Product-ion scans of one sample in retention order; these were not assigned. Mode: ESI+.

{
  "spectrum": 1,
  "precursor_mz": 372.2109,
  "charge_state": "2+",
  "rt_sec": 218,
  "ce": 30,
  "data": [[372.2125, 999], [175.1181, 908], [70.0657, 848], [60.0567, 463], [569.2991, 348], [363.6974, 347], [71.0863, 280], [112.0874, 252], [57.0710, 236], [587.3152, 232], [70.4314, 216], [85.1017, 202], [129.0551, 196], [117.0737, 181], [225.1700, 167], [357.2260, 164], [75.0271, 164], [183.1496, 133], [474.2334, 130], [158.0927, 119], [120.0812, 112], [88.0762, 107]]
}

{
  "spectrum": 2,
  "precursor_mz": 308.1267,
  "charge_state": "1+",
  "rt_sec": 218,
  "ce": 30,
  "data": [[170.0275, 999], [142.0324, 867], [162.0218, 645], [76.0224, 617], [245.0581, 513], [179.0494, 439], [254.8881, 226], [130.0495, 162], [84.0454, 156], [227.0500, 150], [233.0595, 118], [199.0529, 105], [218.8705, 96], [266.8529, 92], [69.9840, 92], [92.8820, 85], [60.0301, 74]]
}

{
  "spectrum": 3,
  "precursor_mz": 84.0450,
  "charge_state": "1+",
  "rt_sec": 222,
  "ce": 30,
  "data": [[84.0454, 999], [56.0503, 187], [55.0552, 14]]
}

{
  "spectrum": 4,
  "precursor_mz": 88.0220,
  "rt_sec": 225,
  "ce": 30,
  "data": [[70.0662, 999], [72.9988, 89], [69.0707, 81], [56.0503, 34]]
}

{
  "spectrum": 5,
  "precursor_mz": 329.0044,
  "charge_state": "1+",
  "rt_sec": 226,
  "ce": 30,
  "data": [[98.9845, 999], [174.9926, 96], [155.0821, 45], [176.9903, 42], [127.0867, 33]]
}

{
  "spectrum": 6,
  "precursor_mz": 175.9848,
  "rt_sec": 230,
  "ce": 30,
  "data": [[88.0222, 999], [130.0326, 888], [114.9571, 118], [117.9800, 113], [115.9643, 65], [131.0362, 63], [116.9729, 54], [132.9669, 49], [161.0091, 34], [161.9691, 32]]
}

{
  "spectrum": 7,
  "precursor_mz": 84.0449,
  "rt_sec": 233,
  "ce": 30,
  "data": [[84.0454, 999], [56.0503, 190], [55.0552, 12]]
}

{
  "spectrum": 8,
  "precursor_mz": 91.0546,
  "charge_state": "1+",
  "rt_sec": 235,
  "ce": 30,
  "data": [[91.0551, 999], [72.0818, 570], [65.0395, 105], [70.0657, 50], [73.0852, 41], [60.0456, 41], [72.9379, 41], [59.0308, 31]]
}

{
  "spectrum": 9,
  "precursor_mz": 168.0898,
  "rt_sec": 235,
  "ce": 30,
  "data": [[121.0844, 999], [120.0810, 226], [122.0877, 81], [132.0525, 50]]
}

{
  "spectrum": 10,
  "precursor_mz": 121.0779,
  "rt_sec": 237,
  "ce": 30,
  "data": [[103.0551, 999], [93.0707, 314], [104.0574, 246], [91.0551, 48]]
}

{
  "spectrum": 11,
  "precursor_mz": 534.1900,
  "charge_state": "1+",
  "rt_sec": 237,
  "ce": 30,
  "data": [[369.1120, 999], [222.0433, 514], [240.0532, 229], [351.1008, 75], [370.1159, 65], [70.9359, 53], [204.0322, 51], [387.1177, 34]]
}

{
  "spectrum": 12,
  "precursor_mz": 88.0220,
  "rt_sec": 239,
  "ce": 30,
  "data": [[70.0662, 999], [69.0707, 103], [72.9987, 73], [56.0503, 40]]
}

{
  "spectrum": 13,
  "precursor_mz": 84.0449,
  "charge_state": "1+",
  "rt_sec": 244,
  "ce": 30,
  "data": [[84.0454, 999], [56.0503, 179], [69.9166, 19], [55.0553, 13]]
}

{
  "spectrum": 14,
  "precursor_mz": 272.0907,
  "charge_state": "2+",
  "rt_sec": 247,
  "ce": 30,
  "data": [[123.0441, 999], [120.0810, 781], [165.0541, 719], [179.0490, 575], [147.0450, 540], [119.0495, 513], [232.0773, 451], [255.0966, 416], [208.0972, 404], [162.0922, 364], [84.0447, 356], [233.0595, 306], [161.0966, 295], [189.0331, 259], [76.0224, 231], [130.0495, 209], [240.5762, 194], [258.9026, 154], [238.0725, 142], [491.3338, 140], [259.8733, 133], [166.0587, 129]]
}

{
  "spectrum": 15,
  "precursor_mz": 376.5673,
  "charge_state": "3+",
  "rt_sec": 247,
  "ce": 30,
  "data": [[129.1022, 999], [358.7037, 517], [201.1224, 514], [716.4009, 514], [86.0969, 473], [84.0813, 378], [143.1187, 337], [619.3499, 188], [717.3970, 181], [359.2061, 147], [532.3232, 95], [171.1132, 86], [183.1120, 73], [308.1816, 73], [615.3614, 72], [229.1181, 71], [404.2605, 65], [202.1272, 57], [148.0598, 55], [620.3429, 48], [101.1075, 47], [350.1977, 47]]
}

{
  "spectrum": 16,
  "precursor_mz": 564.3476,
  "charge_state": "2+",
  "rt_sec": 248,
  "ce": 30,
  "data": [[129.1022, 999], [716.3994, 974], [886.5099, 522], [717.3979, 281], [84.0812, 258], [228.1345, 189], [327.2045, 177], [242.1874, 164], [887.5045, 161], [299.2078, 116], [313.2251, 106], [699.3737, 92], [815.4738, 85], [358.7098, 72], [507.8097, 67], [295.2133, 56], [357.8222, 55], [86.0970, 54], [499.8935, 54], [292.3098, 52], [330.0750, 51], [214.4992, 50]]
}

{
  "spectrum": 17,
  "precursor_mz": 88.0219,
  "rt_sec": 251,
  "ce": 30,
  "data": [[70.0662, 999], [69.0707, 81], [72.9988, 76]]
}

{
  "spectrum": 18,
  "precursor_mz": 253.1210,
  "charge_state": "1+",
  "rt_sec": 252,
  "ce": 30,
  "data": [[98.9845, 999], [197.1174, 464], [57.0709, 180], [56.0204, 161], [109.1014, 161], [63.8990, 143]]
}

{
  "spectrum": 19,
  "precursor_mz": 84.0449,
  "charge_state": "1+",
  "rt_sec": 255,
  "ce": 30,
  "data": [[84.0454, 999], [56.0503, 187], [55.0551, 17], [71.9524, 6]]
}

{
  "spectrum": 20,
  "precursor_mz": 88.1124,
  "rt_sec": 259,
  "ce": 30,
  "data": [[70.0662, 999], [72.9987, 102], [69.0707, 31]]
}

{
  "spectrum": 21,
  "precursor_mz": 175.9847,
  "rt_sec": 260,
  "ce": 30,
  "data": [[88.0221, 999], [130.0325, 873], [114.9570, 99], [117.9800, 79], [131.0360, 55], [115.9643, 52], [116.9727, 42], [89.0255, 34], [132.9668, 32]]
}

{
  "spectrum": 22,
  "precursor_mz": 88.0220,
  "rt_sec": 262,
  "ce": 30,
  "data": [[70.0662, 999], [72.9987, 74], [69.0707, 53], [56.0503, 34]]
}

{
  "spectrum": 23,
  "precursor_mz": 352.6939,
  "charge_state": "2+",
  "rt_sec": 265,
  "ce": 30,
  "data": [[86.0970, 999], [357.2145, 630], [74.0607, 517], [442.3059, 514], [134.0453, 461], [84.0812, 361], [141.0659, 255], [159.0757, 232], [235.0941, 206], [272.1779, 202], [88.0402, 199], [470.2913, 198], [207.1240, 168], [71.8368, 160], [543.3481, 152], [102.0552, 150], [301.2554, 150], [329.2179, 143], [443.3044, 133], [358.2142, 129], [116.0342, 126], [187.0716, 119]]
}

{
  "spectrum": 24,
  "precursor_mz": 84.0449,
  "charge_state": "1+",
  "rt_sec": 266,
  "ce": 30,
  "data": [[84.0454, 999], [56.0503, 190], [55.0551, 16], [71.9524, 6]]
}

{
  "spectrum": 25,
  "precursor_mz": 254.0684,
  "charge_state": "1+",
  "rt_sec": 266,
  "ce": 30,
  "data": [[190.0700, 999], [144.0656, 230], [161.0964, 175], [98.9845, 141], [166.0526, 86], [102.0562, 74], [57.0709, 73], [197.1174, 62], [56.0506, 48], [121.1010, 33], [95.0863, 32], [74.0245, 32], [81.0707, 31], [242.8825, 30]]
}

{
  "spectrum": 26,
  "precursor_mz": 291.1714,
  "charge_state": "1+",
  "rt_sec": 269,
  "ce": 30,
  "data": [[228.1048, 999], [246.1128, 807], [186.0923, 217], [227.1082, 188], [210.0919, 178], [245.1201, 99], [157.0665, 74], [276.0736, 62], [229.1050, 51], [129.0718, 44], [272.1098, 44], [185.0974, 40], [230.1015, 39], [277.0770, 39], [254.1025, 38], [98.8762, 36], [58.0647, 35], [176.8675, 33], [201.0279, 33]]
}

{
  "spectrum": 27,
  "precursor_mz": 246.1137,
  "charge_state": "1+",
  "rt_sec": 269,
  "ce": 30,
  "data": [[228.1044, 999], [186.0922, 911], [129.0715, 354], [210.0924, 287], [246.1163, 198], [157.0662, 197], [158.0980, 188], [185.0969, 149], [227.1077, 110], [174.0932, 105], [113.0772, 69], [128.0759, 59], [209.0972, 40], [229.1082, 36], [175.0764, 34], [187.0982, 33], [156.0704, 32]]
}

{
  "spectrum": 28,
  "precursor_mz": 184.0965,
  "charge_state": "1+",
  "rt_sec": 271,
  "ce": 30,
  "data": [[184.0959, 999], [124.0758, 450], [142.0869, 236], [166.0870, 134], [95.0494, 102], [113.0604, 75], [86.0970, 70], [57.0710, 31], [85.0653, 30], [105.0339, 25], [156.1019, 20], [69.0707, 19], [73.0289, 19], [67.0551, 17], [114.9571, 17], [96.0807, 15]]
}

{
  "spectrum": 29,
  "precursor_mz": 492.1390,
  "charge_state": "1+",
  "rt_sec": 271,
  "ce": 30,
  "data": [[202.1077, 999], [292.0487, 578], [362.0770, 571], [274.0353, 526], [291.0374, 405], [220.1192, 404], [247.0494, 398], [344.0687, 262], [260.0084, 227], [492.1406, 223], [314.0567, 215], [158.1171, 202], [403.0910, 186], [474.1280, 184], [456.1200, 175], [419.0701, 169], [345.0889, 166], [354.0508, 154], [256.0260, 147], [273.0290, 141], [447.2165, 127], [401.0640, 125]]
}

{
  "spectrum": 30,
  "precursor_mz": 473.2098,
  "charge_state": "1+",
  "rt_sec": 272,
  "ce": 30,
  "data": [[210.0930, 999], [228.1050, 300], [209.0974, 139], [186.0924, 92], [168.0467, 81], [254.0990, 76], [202.1083, 63], [308.1465, 61], [272.1105, 61], [211.0964, 58], [69.8826, 50], [227.1075, 48], [326.1585, 48], [356.1636, 45], [246.1127, 43], [437.1913, 40], [338.1605, 37], [129.0718, 34]]
}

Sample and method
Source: Homo sapiens
Instrument: Agilent 6545 QTOF
Run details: strain: MDA-MB-231; extract: 80% methanol; material: breast cancer cells; genotype: control (empty vector); chromatography: Reversed phase; Agilent InfityLab Poroshell 120 SB-C18 (100 x 2.1mm, 2.7um)
Data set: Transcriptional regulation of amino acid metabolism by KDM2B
